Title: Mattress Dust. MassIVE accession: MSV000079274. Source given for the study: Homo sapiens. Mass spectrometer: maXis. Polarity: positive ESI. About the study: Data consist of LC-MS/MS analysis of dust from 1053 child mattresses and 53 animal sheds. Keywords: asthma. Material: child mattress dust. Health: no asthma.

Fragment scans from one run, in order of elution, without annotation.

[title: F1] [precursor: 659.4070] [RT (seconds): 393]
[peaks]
659.407 100; 191.132 6; 657.375 5
//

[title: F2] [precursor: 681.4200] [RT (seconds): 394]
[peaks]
681.420 100; 679.427 8; 678.904 6
//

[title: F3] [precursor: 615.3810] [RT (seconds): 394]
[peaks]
615.382 100; 613.362 10; 173.094 8; 133.087 7; 612.862 7
613.691 6; 147.105 5; 612.371 5
//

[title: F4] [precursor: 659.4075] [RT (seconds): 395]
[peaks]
659.408 100; 147.106 7; 177.109 6; 656.893 5; 657.725 5
133.087 5
//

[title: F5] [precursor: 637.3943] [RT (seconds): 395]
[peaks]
637.394 100; 635.401 14; 158.092 6; 634.870 5
//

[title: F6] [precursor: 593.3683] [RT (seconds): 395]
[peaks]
593.366 100; 133.088 7; 590.868 5; 144.076 4; 151.087 4
591.356 4; 590.361 3
//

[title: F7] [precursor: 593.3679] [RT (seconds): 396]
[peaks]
593.368 100; 133.085 8; 147.103 5
//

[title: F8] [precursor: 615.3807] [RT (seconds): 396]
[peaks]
615.378 100; 133.086 10; 613.351 8; 612.382 7; 147.102 6
613.693 6; 177.115 5; 533.296 5
//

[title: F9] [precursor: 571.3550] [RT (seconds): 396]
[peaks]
571.353 100; 147.101 6; 177.112 5; 117.089 4; 569.326 4
//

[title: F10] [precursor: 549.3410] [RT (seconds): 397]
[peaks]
549.343 100; 133.091 7; 546.835 4; 191.130 4; 546.331 4
//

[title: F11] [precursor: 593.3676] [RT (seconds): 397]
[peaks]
593.365 100; 133.085 8; 591.352 5
//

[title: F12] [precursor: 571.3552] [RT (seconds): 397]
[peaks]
571.355 100; 568.834 9; 177.111 6; 568.348 5; 569.338 5
//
